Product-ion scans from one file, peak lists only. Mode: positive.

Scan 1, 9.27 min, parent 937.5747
# peak_mz	relative abundance
82.8068	91
91.3751	276
94.5828	96
99.2561	80
119.7376	88
145.2370	84
286.9905	999
332.8492	100
937.5730	480

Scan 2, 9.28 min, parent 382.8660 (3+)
# peak_mz	relative abundance
142.9486	72
164.9303	649
244.8969	72
262.9068	184
266.8782	411
284.8891	999
327.0785	22
346.8443	35
614.4585	20

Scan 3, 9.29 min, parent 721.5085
# peak_mz	relative abundance
59.0608	110
86.0965	20
184.0735	999
185.0770	124

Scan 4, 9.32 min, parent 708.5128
# peak_mz	relative abundance
243.8732	166
258.3257	170
266.9732	145
383.7233	169
437.0768	150
495.2652	645
512.9541	148
532.7431	156
551.3256	661
607.3967	999
663.4527	594

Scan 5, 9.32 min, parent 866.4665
# peak_mz	relative abundance
108.9262	50
184.0732	276
229.1281	48
481.9419	52
700.5508	49
744.9702	50
746.5059	999

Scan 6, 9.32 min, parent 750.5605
# peak_mz	relative abundance
88.1122	999
164.0089	65
184.0735	158
185.0777	68
186.0782	62
707.4943	48

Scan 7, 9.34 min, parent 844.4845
# peak_mz	relative abundance
88.1124	125
161.1463	28
561.8687	38
746.5078	999

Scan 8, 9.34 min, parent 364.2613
# peak_mz	relative abundance
69.7366	18
83.3259	18
84.4110	20
87.8557	23
146.4736	22
243.0795	20
260.5747	25
266.2844	871
364.2612	999

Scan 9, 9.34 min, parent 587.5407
# peak_mz	relative abundance
51.0128	368
53.9733	391
67.0544	459
69.0337	721
69.0698	417
81.0699	821
83.0857	938
93.0695	479
95.0856	999
107.0853	486
109.1016	723
123.1164	508
135.1165	522
439.0594	462
523.1624	457
546.8864	536

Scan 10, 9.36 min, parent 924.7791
# peak_mz	relative abundance
107.0857	552
118.0406	448
135.1172	594
253.2534	509
279.2694	753
318.0751	497
329.2243	586
364.2565	679
391.2326	651
561.5205	999
684.5343	660
835.1771	604
917.1456	660

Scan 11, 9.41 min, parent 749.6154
# peak_mz	relative abundance
88.1122	199
120.9663	52
164.0086	118
184.0735	999
185.0772	272
186.0779	153
198.8921	25
696.1347	28
707.5007	125
749.6174	34

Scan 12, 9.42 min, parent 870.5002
# peak_mz	relative abundance
66.9309	34
87.9301	36
157.8448	41
177.2149	38
184.0737	205
238.1027	39
567.7020	48
600.9908	49
772.5234	999

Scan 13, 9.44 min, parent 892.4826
# peak_mz	relative abundance
94.0259	55
305.8142	58
331.6716	61
547.7325	65
601.2258	61
772.5231	999
786.2806	64
835.5371	69

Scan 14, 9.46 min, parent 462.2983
# peak_mz	relative abundance
57.3936	719
89.2377	884
192.0169	852
250.0881	846
409.6935	999

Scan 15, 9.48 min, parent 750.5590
# peak_mz	relative abundance
88.1122	999
120.9661	85
164.0084	221
441.2356	49
587.5428	42
609.5189	47
707.5018	154

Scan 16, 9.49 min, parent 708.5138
# peak_mz	relative abundance
71.9962	210
82.0884	171
495.2615	478
551.3299	999
607.3890	950
663.4555	409

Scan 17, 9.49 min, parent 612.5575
# peak_mz	relative abundance
50.9210	797
60.0011	958
81.0142	853
151.9959	960
230.7522	999

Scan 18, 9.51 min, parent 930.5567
# peak_mz	relative abundance
86.0965	123
146.9821	460
333.7374	88
396.0893	79
546.0045	100
627.5302	578
646.1752	116
751.5243	517
810.5988	999

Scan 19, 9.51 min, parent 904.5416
# peak_mz	relative abundance
146.9821	518
579.5365	204
601.5145	498
725.5039	500
766.0362	154
784.5795	999

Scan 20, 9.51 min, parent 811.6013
# peak_mz	relative abundance
86.0965	98
146.9818	300
184.0735	999
606.5511	77
627.5280	24
628.5355	218
752.5213	119
811.6010	142

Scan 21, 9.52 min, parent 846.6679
# peak_mz	relative abundance
61.8916	28
180.9319	33
184.0734	999
278.2555	34
441.9618	33
661.6039	374
725.6867	36
788.6153	147

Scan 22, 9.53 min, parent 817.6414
# peak_mz	relative abundance
184.0734	999
185.0769	307
186.0774	198
633.5812	144
817.6406	31

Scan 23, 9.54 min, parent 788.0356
# peak_mz	relative abundance
86.0965	20
184.0735	999

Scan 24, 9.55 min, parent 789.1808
# peak_mz	relative abundance
86.0965	22
184.0734	999
185.0770	47

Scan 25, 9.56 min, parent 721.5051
# peak_mz	relative abundance
56.1941	49
59.0608	553
59.1948	52
68.5103	53
78.3559	64
86.6205	56
99.0802	68
118.2431	65
128.6333	68
184.0736	999

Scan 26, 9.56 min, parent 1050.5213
# peak_mz	relative abundance
102.8775	116
146.9825	308
536.2740	156
566.1700	147
627.5299	194
751.5181	187
810.5989	999

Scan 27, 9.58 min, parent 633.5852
# peak_mz	relative abundance
112.0785	131
131.8718	115
221.8577	158
376.2186	140
633.5819	999

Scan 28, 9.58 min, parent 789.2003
# peak_mz	relative abundance
86.0965	22
184.0735	999
185.0770	53

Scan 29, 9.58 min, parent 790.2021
# peak_mz	relative abundance
86.0965	22
184.0735	999
185.0770	160
186.0778	26

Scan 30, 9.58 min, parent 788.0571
# peak_mz	relative abundance
86.0965	21
184.0735	999

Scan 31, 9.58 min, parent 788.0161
# peak_mz	relative abundance
184.0735	999

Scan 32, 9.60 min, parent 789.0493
# peak_mz	relative abundance
86.0965	23
184.0734	999
185.0769	35

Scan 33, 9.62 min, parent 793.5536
# peak_mz	relative abundance
59.9402	41
63.0293	42
80.0777	46
120.9662	258
164.0083	710
184.0731	804
185.0767	381
186.0780	401
187.0811	118
301.0986	54
504.2840	51
630.5480	86
651.5361	67
652.5357	999
750.5118	217
793.5534	253

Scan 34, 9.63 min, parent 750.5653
# peak_mz	relative abundance
84.9617	21
88.1122	999
164.0084	26
279.8887	25
487.1078	29
707.4974	37

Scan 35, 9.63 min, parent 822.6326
# peak_mz	relative abundance
92.9355	21
184.0734	999
257.7103	22
305.3800	21
445.7401	23
459.9779	25
504.4177	30
681.5789	44

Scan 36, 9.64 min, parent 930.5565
# peak_mz	relative abundance
86.0965	310
146.9822	488
239.0146	59
605.5529	170
627.5330	766
751.5267	556
810.5991	999

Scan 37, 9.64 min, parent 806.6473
# peak_mz	relative abundance
57.0179	60
161.9865	71
250.2528	133
262.2531	999
295.9609	67
457.9159	71
525.5516	65
614.5915	103
626.5826	398
628.5976	87
778.0651	68

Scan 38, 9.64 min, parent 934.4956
# peak_mz	relative abundance
72.8963	55
96.9520	69
141.9423	72
221.1729	77
261.0630	72
441.2692	83
445.1955	83
597.7409	87
777.5428	104
814.5323	999
836.6041	256
901.9391	80

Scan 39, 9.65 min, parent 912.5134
# peak_mz	relative abundance
95.0702	45
102.0522	42
224.0291	58
257.8755	47
266.1801	48
451.6788	51
588.7318	59
743.4670	74
814.5313	999

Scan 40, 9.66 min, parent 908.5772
# peak_mz	relative abundance
73.9403	103
84.0138	128
146.9818	278
312.8422	118
326.3470	123
350.7809	132
545.3105	153
627.5322	482
751.5204	253
810.5979	999

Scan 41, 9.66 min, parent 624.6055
# peak_mz	relative abundance
59.0608	999
60.9046	34
63.0850	33
172.9695	31
522.0168	35

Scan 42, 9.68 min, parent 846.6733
# peak_mz	relative abundance
60.0079	179
133.0442	204
184.0737	981
184.2179	229
309.7516	194
407.7235	217
661.6006	999

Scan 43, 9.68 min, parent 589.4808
# peak_mz	relative abundance
71.9354	42
75.9777	45
106.9355	46
158.9218	44
209.1169	48
395.0146	47
459.7035	49
513.8313	61
515.8877	48
520.7527	54
573.6396	51
589.4762	999

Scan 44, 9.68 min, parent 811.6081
# peak_mz	relative abundance
86.0964	24
146.9817	22
184.0735	999

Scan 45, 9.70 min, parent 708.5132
# peak_mz	relative abundance
59.0220	187
59.8907	180
62.9995	179
65.9534	171
197.8577	243
263.8196	231
292.2928	207
307.2922	208
332.7569	213
356.3742	260
408.3168	244
495.2680	301
537.4397	220
551.3322	428
607.3895	965
663.4512	999

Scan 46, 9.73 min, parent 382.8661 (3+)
# peak_mz	relative abundance
142.9481	111
164.9302	636
244.8963	72
262.9066	195
266.8784	423
284.8890	999
346.8457	21
364.8560	74

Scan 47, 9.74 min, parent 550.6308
# peak_mz	relative abundance
264.2695	20
265.2728	25
266.2765	7
550.6292	999

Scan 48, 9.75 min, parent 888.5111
# peak_mz	relative abundance
62.5152	23
62.6453	20
73.7078	26
75.6418	22
92.5113	22
326.4810	29
790.5341	999

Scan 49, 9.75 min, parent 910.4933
# peak_mz	relative abundance
128.9686	33
151.1673	35
208.1115	34
453.4892	43
472.7649	39
651.5292	39
790.5356	999
791.5331	65

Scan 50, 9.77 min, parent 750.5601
# peak_mz	relative abundance
88.1122	999
184.0735	334
185.0769	66
607.5551	66
608.5599	22
609.5625	146

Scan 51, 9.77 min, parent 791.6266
# peak_mz	relative abundance
184.0735	999
185.0769	372
186.0775	212
202.7970	20
751.8787	22

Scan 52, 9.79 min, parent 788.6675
# peak_mz	relative abundance
184.0735	999

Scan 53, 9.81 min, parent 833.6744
# peak_mz	relative abundance
88.1122	421
100.8568	66
128.9630	67
287.2153	75
605.5518	999
733.8306	75

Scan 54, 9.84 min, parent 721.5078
# peak_mz	relative abundance
59.0608	999
184.0741	511
396.6669	91
438.2829	82
546.4622	83
606.5526	167

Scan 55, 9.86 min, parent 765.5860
# peak_mz	relative abundance
102.1279	332
173.2157	36
184.0737	45
226.9114	30
262.1127	31
262.2532	57
483.1392	35
488.8004	40
557.1621	43
765.5864	999

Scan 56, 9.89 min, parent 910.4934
# peak_mz	relative abundance
609.1197	67
725.5321	63
769.1856	58
790.5305	999
799.3849	66

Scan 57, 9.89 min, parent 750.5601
# peak_mz	relative abundance
88.1122	999
184.0732	109

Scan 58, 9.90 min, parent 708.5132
# peak_mz	relative abundance
50.9044	128
64.9297	127
205.1864	178
217.1005	202
310.8835	153
335.0715	150
390.8250	175
495.2624	357
551.3301	586
552.8423	178
607.3913	999
663.4543	638

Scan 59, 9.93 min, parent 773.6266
# peak_mz	relative abundance
86.0965	21
184.0735	999
185.0770	71
632.5699	232

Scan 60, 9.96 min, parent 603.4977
# peak_mz	relative abundance
65.0342	37
133.0393	36
220.1476	45
406.8114	58
543.5497	47
603.4964	999

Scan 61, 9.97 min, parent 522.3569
# peak_mz	relative abundance
184.0734	999

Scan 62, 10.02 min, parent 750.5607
# peak_mz	relative abundance
86.0968	22
88.1122	799
184.0735	999
185.0770	195
186.0785	69

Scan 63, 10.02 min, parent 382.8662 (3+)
# peak_mz	relative abundance
142.9485	110
164.9303	689
244.8966	52
262.9072	182
266.8785	421
284.8891	999
346.8447	49
364.8553	44

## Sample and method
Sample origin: Homo sapiens
Acquired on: Thermo Q Exactive Orbitrap
Study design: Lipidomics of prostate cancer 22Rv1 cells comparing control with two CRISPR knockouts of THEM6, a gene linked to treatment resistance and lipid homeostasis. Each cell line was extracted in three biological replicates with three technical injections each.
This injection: genotype: wild type control; material: prostate cancer cells; strain: 22Rv1; extract: butanol-methanol 1:1; chromatography: Reversed phase; Acquity CSH C18 (100 x 2.1mm, 1.7um)
Data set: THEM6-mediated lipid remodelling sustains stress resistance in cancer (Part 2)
